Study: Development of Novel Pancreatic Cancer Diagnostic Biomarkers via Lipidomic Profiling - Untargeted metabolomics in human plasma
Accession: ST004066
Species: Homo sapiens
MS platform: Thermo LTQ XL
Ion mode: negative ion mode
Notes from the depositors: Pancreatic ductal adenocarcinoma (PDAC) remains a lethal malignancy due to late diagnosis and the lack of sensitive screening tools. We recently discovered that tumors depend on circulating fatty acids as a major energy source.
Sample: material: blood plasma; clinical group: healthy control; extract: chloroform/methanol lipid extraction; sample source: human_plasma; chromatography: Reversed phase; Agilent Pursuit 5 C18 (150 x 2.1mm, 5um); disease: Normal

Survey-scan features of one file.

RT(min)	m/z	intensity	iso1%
8.71	173.1	1.2e5	-
8.71	187.1	7.5e4	-
8.71	201.1	6.1e4	-
8.71	145.1	4.6e4	-
8.71	159.1	4.4e4	-
8.71	215.2	4.3e4	-
8.71	271.2	3.6e4	-
8.71	187.1	3.4e4	-
8.71	181.0	3.0e4	-
8.71	103.0	2.9e4	-
8.71	131.1	2.9e4	-
8.71	313.3	2.7e4	-
8.71	293.2	2.6e4	-
8.72	113.0	2.2e5	-
8.72	229.2	5.6e4	-
8.72	243.2	4.5e4	-
8.72	257.2	4.2e4	-
8.72	285.2	3.6e4	-
8.72	138.0	2.9e4	-
8.72	299.3	2.9e4	-
8.72	327.3	2.3e4	-
8.76	201.1	5.6e4	-
8.82	159.1	2.3e4	-
8.88	803.6	3.6e4	51
9.05	833.6	1.9e4	-
9.10	832.6	3.6e4	-
9.10	91.0	1.9e4	-
9.10	829.6	1.7e4	52
9.14	855.7	3.0e4	61
9.34	159.1	2.4e4	-
9.41	175.0	1.9e4	-
9.51	173.1	8.2e4	-
9.54	201.1	7.0e4	-
9.55	173.1	1.2e5	-
9.55	187.1	7.9e4	-
9.55	229.2	7.1e4	-
9.55	145.1	4.4e4	-
9.55	313.3	3.4e4	-
9.55	138.0	3.3e4	-
9.55	341.3	2.2e4	-
9.57	215.2	5.6e4	-
9.58	201.1	6.2e4	-
9.58	131.1	2.3e4	-
9.65	201.1	7.0e4	-
9.81	257.2	5.7e4	-
9.81	187.1	4.2e4	-
9.96	201.1	6.4e4	-
9.96	243.2	5.9e4	-
9.96	159.1	4.7e4	-
9.96	285.2	4.5e4	-
9.96	293.2	3.0e4	-
10.03	201.1	6.2e4	-
10.03	215.2	5.6e4	-
10.03	139.0	2.7e4	-
10.08	215.2	4.6e4	-
10.12	327.3	3.3e4	-
10.15	181.0	6.4e4	-
10.15	215.2	5.2e4	-
10.15	103.0	5.2e4	-
10.15	271.2	4.7e4	-
10.15	130.0	4.4e4	-
10.21	113.0	3.3e5	-
10.21	229.2	6.9e4	-
10.21	249.0	4.6e4	-
10.21	299.3	3.8e4	-
10.22	175.0	3.3e4	-
10.35	831.7	3.0e4	49
10.45	239.1	1.4e4	-
10.47	250.1	8.6e4	-
10.47	857.7	5.0e4	57
10.57	243.2	3.7e4	-
10.61	201.1	5.1e4	-
10.64	131.1	2.1e4	-
10.65	173.1	1.1e5	-
10.65	201.1	6.1e4	-
10.65	243.2	5.0e4	-
10.65	215.2	4.8e4	-
10.65	341.3	2.2e4	-
10.80	243.2	4.4e4	-
10.86	666.6	4.6e4	-
10.86	692.6	3.8e4	-
10.89	682.6	3.9e4	-
10.89	656.6	3.2e4	-
10.98	201.1	5.6e4	-
10.98	243.2	4.9e4	-
10.99	215.2	4.8e4	-
11.07	243.2	4.9e4	-
11.16	243.2	4.4e4	-
11.29	243.2	5.2e4	-
11.37	201.1	5.4e4	-
11.40	293.2	2.7e4	-
11.71	243.2	4.1e4	-
11.89	670.6	4.8e4	-
11.97	249.0	7.2e4	-
11.97	119.9	2.6e4	-
12.05	327.3	2.9e4	-
12.17	130.0	6.8e4	-
12.17	139.0	3.6e4	-
12.17	238.9	3.5e4	-
12.17	105.0	3.1e4	-
